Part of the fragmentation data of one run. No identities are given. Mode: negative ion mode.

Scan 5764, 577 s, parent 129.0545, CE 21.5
99.9244:999 85.0280:781 129.0543:619 101.0231:355

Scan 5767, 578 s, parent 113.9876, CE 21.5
68.9942:999 69.9976:936 97.9299:253 113.9877:188 70.8964:132

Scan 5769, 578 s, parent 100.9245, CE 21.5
100.9322:999 100.9246:363 99.9244:337 100.9664:7 101.0232:6

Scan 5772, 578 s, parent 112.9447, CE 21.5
68.9942:999

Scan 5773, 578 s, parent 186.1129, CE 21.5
186.1127:999 125.0959:603 158.8915:152 142.8969:120 139.8885:44 142.0943:39 125.9265:31 59.0125:31 99.9244:30

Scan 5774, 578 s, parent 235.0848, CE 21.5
145.0155:999 146.9585:699 90.9321:516 103.9191:475 173.0110:420 202.9381:243 208.9098:235 106.9268:235 178.0399:226 120.1605:220 51.0801:190

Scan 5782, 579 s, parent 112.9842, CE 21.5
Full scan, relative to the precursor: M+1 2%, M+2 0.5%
68.9943:999 112.9842:96

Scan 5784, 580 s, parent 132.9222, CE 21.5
115.9194:999 132.9222:191 100.9322:83 116.9195:37

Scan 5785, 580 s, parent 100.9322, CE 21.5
100.9322:999 70.6473:15

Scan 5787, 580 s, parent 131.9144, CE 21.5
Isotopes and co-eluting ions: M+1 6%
115.9194:999 99.9244:88 100.9323:67 70.9894:48

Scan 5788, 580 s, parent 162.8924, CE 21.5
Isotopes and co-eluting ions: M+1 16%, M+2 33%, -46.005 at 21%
162.8926:999 118.9914:72 119.0489:54 118.9232:49 116.9271:22 119.9218:20 115.9189:18 137.1357:16

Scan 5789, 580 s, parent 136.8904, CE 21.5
136.8905:999 93.0332:172

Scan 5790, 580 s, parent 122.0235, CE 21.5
122.0234:999 94.0284:405 71.0237:302

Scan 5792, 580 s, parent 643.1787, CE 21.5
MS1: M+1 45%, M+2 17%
158.9742:999 115.9194:421 100.9323:208 462.3528:67 128.9906:57

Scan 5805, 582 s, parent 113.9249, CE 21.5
113.9249:999 68.9942:514 69.9976:434 68.9842:284 97.9298:124 59.0486:21

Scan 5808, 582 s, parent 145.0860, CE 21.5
115.9193:999 100.9322:687 116.9194:99 101.9322:73 99.9245:71 116.9271:38 101.0592:30

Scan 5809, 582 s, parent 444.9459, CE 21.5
97.2658:999 219.3788:527 71.3087:505 276.3727:411 80.2706:378 339.2299:371 50.1627:360 76.5392:326

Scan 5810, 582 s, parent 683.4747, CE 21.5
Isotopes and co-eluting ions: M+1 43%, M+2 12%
683.4741:999 513.3823:78 527.3964:75 417.2130:72 75.9436:57 283.2646:50 173.0811:41 125.0961:40 187.0967:33 229.1102:27 261.9437:20 111.0796:20 286.2086:18 172.2061:17 339.3970:17 75.8765:17 117.0580:16 308.8811:15 90.1227:15

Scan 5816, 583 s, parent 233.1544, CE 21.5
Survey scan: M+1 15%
233.1542:999 83.0486:14 159.0649:12 188.9426:12 212.7882:9

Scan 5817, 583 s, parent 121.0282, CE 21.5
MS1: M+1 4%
121.0282:999 94.0285:26 96.1180:12

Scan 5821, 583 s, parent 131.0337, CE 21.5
113.9249:999 99.9245:422 87.0437:340 131.0337:205 85.0646:173 98.9379:99 113.0227:87 59.0124:86 65.0738:73

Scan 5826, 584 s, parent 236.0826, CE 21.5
176.0243:999 178.0400:917 103.9187:418 91.9300:320 174.0084:298 236.0847:220 145.9297:163 112.9843:152 190.9277:145 58.9423:126

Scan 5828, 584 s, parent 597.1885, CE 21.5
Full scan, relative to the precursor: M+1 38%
158.9745:999 115.9193:419 100.9323:197 112.9842:129 219.9803:58 128.1118:55 92.0235:53 151.8523:51 165.8970:51 270.0253:50

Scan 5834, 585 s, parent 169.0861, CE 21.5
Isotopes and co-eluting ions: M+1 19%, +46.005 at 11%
125.0959:999 169.0860:400 71.0486:99 125.0594:90 123.0798:35 55.0173:34

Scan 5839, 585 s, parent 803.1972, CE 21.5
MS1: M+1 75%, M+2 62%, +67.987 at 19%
165.0399:999 239.0595:593 223.0278:489 91.0206:255 297.0481:86 313.0768:46 393.0123:42 398.9911:38 532.5620:37 597.7578:36 521.6179:35 494.7071:34 409.9987:34 149.0095:33 425.1440:32

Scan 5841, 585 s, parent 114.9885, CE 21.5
99.9243:999 68.9943:163 97.9298:120

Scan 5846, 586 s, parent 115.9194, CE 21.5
115.9194:999 99.9243:108

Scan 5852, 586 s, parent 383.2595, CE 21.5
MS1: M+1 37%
383.2593:999 163.1120:23

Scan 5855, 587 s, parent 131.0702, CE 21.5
113.9249:999 99.9243:433 131.0701:296 87.0436:274 70.9318:238 70.9360:175 85.0646:146 98.9377:85 79.0137:78

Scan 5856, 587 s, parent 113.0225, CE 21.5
68.9942:999

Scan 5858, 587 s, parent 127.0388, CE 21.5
70.8797:999 83.0486:342 127.0386:327

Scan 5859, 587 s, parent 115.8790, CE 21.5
99.9243:999 115.8775:62

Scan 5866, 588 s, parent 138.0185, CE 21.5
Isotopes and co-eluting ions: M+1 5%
138.0185:999 108.0203:98 126.9500:35 64.0212:33 59.0343:29

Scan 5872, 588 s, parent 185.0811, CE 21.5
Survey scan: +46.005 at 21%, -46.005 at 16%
156.8939:999 141.0909:990 140.8988:717 185.0814:598 69.9930:504 69.9974:306 125.0956:199 123.0801:107 138.8899:96 99.9244:88 52.9986:72 100.8988:69 64.9195:66

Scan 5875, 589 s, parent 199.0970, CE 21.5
199.0966:999 155.1065:763 96.9247:365 156.8933:318 137.0959:185 110.9413:182 127.1111:170 154.8946:148 83.0822:119 140.9740:115

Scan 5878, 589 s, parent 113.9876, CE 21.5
68.9943:999 69.9976:824 97.9299:221 113.9876:166 70.8966:139

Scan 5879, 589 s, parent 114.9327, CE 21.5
114.9327:999 99.9243:780 68.9943:197 97.9300:124

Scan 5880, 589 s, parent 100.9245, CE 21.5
100.9322:999 99.9243:379 100.9246:357 100.9658:8 100.9021:8 101.0227:7 100.8949:6

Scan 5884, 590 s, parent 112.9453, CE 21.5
68.9942:999

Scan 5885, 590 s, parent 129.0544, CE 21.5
99.9243:999 85.0279:820 101.0228:474 129.0539:387

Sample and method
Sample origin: Solanum lycopersicum
MS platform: Thermo Q Exactive Plus Orbitrap
Preparation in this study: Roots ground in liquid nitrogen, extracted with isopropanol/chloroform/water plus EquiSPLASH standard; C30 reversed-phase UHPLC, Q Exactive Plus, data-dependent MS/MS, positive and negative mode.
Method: C30 reversed phase, negative mode
Treatment: hypoxia (48 h waterlogging)
Material: roots
Extract: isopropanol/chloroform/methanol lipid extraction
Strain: Moneymaker
Dataset: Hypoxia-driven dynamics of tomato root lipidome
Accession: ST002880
